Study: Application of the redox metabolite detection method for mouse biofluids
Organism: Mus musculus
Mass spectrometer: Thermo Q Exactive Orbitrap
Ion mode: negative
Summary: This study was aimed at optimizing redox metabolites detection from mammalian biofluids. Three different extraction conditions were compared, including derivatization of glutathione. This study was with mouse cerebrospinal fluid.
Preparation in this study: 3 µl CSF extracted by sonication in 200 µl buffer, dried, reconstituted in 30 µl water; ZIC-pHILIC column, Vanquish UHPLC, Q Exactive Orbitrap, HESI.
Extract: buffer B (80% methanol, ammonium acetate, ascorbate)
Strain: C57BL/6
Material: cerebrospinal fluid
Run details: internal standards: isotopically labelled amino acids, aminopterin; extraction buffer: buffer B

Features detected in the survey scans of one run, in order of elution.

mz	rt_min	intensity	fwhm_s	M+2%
223.134	8.35	2.2e4	11	-
260.985	8.35	1.6e4	12	-
96.977	8.37	1.1e5	6	-
153.019	8.37	7.0e4	15	-
226.996	8.37	4.5e4	14	-
134.865	8.37	4.4e4	24	-
134.047	8.37	3.5e4	17	-
185.013	8.37	3.4e4	18	-
258.921	8.37	2.5e4	14	-
219.045	8.37	2.4e4	15	-
163.113	8.37	2.3e4	12	-
141.056	8.37	2.1e4	26	-
159.103	8.37	2.0e4	12	-
130.095	8.37	1.9e4	6	-
151.051	8.37	1.9e4	20	-
169.098	8.37	1.8e4	9	-
113.097	8.37	1.8e4	8	-
249.171	8.37	1.8e4	21	-
224.028	8.37	1.7e4	26	-
220.007	8.40	8.6e4	12	-
262.976	8.40	7.1e4	14	-
140.978	8.40	5.8e4	17	-
217.048	8.40	5.8e4	12	-
208.935	8.40	5.8e4	14	-
394.965	8.40	5.0e4	3	-
198.954	8.40	3.4e4	27	-
190.036	8.40	3.3e4	20	-
241.145	8.40	2.9e4	11	-
242.221	8.40	2.9e4	20	-
96.985	8.40	2.9e4	72	-
204.913	8.40	2.7e4	17	-
151.076	8.40	2.6e4	21	-
125.900	8.40	2.4e4	18	-
128.997	8.40	2.4e4	36	-
225.186	8.40	2.3e4	18	-
124.988	8.40	2.3e4	17	-
222.915	8.42	4.2e4	15	-
180.926	8.42	2.8e4	12	-
246.898	8.42	2.4e4	8	-
201.113	8.42	2.1e4	11	-
134.973	8.42	2.0e4	9	-
334.896	8.42	1.7e4	5	-
167.038	8.45	2.5e4	14	-
112.040	8.45	2.2e4	30	-
262.907	8.45	2.1e4	12	-
276.932	8.45	1.8e4	9	-
188.939	8.47	7.9e4	29	-
228.932	8.47	7.2e4	20	-
122.968	8.47	6.5e4	23	-
156.943	8.47	5.7e4	29	-
93.019	8.47	4.0e4	18	-
290.088	8.47	2.9e4	12	-
394.965	8.50	9.5e4	3	-
313.023	8.50	9.5e4	3	-
162.960	8.50	5.0e4	23	-
375.115	8.50	3.5e4	19	-
86.000	8.50	2.9e4	8	-
130.015	8.50	2.3e4	41	-
134.047	8.50	2.2e4	6	-
180.958	8.50	2.0e4	12	-
144.975	8.50	2.0e4	17	-
156.030	8.50	1.9e4	18	-
236.997	8.50	1.8e4	6	-
183.139	8.50	1.7e4	11	-
142.999	8.52	5.0e4	9	-
206.950	8.52	5.0e4	23	-
236.174	8.52	2.1e4	3	-
328.925	8.52	2.0e4	17	-
298.057	8.52	1.9e4	11	-
217.083	8.52	1.7e4	14	-
275.053	8.55	4.9e4	18	-
159.103	8.55	2.0e4	23	-
156.997	8.55	1.9e4	14	-
201.052	8.57	1.1e5	18	-
343.031	8.57	4.2e4	21	-
150.002	8.57	3.5e4	247	-
157.051	8.57	2.6e4	51	-
141.031	8.57	2.5e4	20	-
149.061	8.57	2.3e4	26	-
197.155	8.57	2.0e4	12	-
247.046	8.57	1.7e4	5	-
291.160	8.57	1.7e4	8	-
350.073	8.59	3.9e4	17	-
96.977	8.60	1.0e5	12	-
215.020	8.60	5.7e4	14	-
135.036	8.60	5.3e4	9	-
182.010	8.60	3.9e4	42	-
103.999	8.60	3.5e4	75	-
299.044	8.60	2.7e4	14	-
239.140	8.60	2.4e4	17	-
229.033	8.60	2.4e4	8	-
207.139	8.60	2.1e4	29	-
322.083	8.63	1.2e5	12	-
88.004	8.63	1.0e5	407	-
315.093	8.63	9.1e4	14	-
237.124	8.63	7.6e4	59	-
228.999	8.63	7.4e4	17	-
123.902	8.63	5.5e4	36	-
394.965	8.63	4.8e4	5	-
179.989	8.63	4.1e4	127	-
